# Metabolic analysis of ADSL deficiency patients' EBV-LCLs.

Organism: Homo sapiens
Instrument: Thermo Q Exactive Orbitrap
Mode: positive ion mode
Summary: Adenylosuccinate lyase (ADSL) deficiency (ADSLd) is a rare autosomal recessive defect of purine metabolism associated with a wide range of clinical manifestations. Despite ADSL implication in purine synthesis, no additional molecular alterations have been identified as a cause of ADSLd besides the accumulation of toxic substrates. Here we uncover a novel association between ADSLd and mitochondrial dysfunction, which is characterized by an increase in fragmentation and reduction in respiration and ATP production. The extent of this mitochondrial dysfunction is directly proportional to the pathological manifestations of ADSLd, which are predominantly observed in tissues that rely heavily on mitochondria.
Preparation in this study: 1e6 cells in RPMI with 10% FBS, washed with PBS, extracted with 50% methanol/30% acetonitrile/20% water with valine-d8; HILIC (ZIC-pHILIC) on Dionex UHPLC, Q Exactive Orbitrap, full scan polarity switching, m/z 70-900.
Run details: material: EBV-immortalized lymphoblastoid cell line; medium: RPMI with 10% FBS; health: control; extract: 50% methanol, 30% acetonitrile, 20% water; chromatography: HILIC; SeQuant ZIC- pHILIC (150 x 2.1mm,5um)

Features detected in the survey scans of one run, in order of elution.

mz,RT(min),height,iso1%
252.144,19.82,2.5e5,-
157.029,19.84,2.2e5,-
142.948,19.84,1.6e5,-
149.117,19.86,2.3e5,-
164.930,19.86,2.2e5,-
162.929,19.86,2.0e5,-
136.950,19.86,1.6e5,-
180.964,19.86,1.0e5,-
140.069,19.86,9.7e4,-
140.972,19.88,1.4e5,-
710.221,19.92,1.1e5,-
709.791,19.92,9.4e4,-
98.984,19.97,4.3e5,-
165.068,19.97,1.0e5,-
164.067,20.03,7.1e5,-
292.908,20.05,9.9e4,-
166.065,20.16,1.2e5,-
126.055,20.18,1.6e5,-
97.991,20.20,7.5e5,-
123.040,20.20,6.6e5,-
143.040,20.20,3.7e5,-
203.956,20.20,1.8e5,-
167.082,20.20,9.7e4,-
180.045,20.29,7.4e5,-
119.040,20.29,1.3e5,-
152.128,20.29,1.1e5,-
124.041,20.35,9.5e4,-
216.067,20.37,5.6e5,-
98.984,20.37,3.7e5,-
125.038,20.46,1.2e5,-
306.254,20.46,1.1e5,-
271.143,20.48,1.3e5,-
236.073,20.57,3.0e5,-
445.165,20.59,2.4e5,-
315.158,20.63,1.3e5,-
182.024,20.67,1.1e5,-
242.914,20.67,8.7e4,-
124.041,20.73,9.0e4,-
193.095,20.78,4.4e5,9
141.051,20.78,2.2e5,-
212.066,20.86,8.8e4,-
275.104,20.91,1.6e5,-
346.032,20.93,4.6e5,-
212.085,20.97,2.4e5,-
212.087,20.97,2.3e5,-
213.094,21.01,1.8e5,-
212.104,21.03,1.8e5,-
203.103,21.06,1.4e5,-
223.133,21.06,1.2e5,-
98.984,21.08,4.8e5,-
214.099,21.08,2.5e5,-
186.944,21.08,1.5e5,-
134.081,21.08,1.3e5,-
570.457,21.08,1.2e5,-
268.104,21.08,1.0e5,-
401.248,21.08,9.6e4,-
212.109,21.08,9.0e4,-
153.066,21.08,8.6e4,-
212.106,21.10,2.4e5,-
526.431,21.10,1.9e5,30
167.082,21.10,1.3e5,-
215.094,21.10,1.2e5,-
284.186,21.10,1.2e5,-
140.071,21.10,1.2e5,-
512.416,21.10,1.2e5,-
212.063,21.10,1.0e5,-
154.044,21.10,8.9e4,-
173.081,21.12,1.5e5,-
169.086,21.12,1.1e5,-
256.154,21.12,9.0e4,-
242.139,21.12,8.5e4,-
344.035,21.14,5.0e5,-
468.390,21.14,2.2e5,-
540.447,21.14,1.4e5,-
171.102,21.14,8.9e4,-
482.405,21.16,3.8e5,27
406.222,21.16,1.3e5,-
282.170,21.16,1.0e5,-
293.174,21.16,9.5e4,-
98.984,21.18,5.2e5,-
496.421,21.18,2.5e5,-
316.188,21.18,2.2e5,-
225.148,21.18,1.5e5,-
183.102,21.18,1.4e5,-
241.144,21.18,1.0e5,-
143.107,21.18,9.5e4,-
343.295,21.18,8.6e4,-
239.128,21.18,8.6e4,-
438.379,21.20,5.0e5,29
424.363,21.20,2.4e5,-
251.175,21.20,2.1e5,-
318.264,21.20,1.5e5,-
300.181,21.20,1.1e5,-
99.067,21.20,1.1e5,-
313.191,21.20,1.1e5,-
207.138,21.20,9.9e4,-
238.144,21.20,9.6e4,-
185.117,21.20,9.2e4,-
195.138,21.20,9.1e4,-
221.154,21.20,9.0e4,-
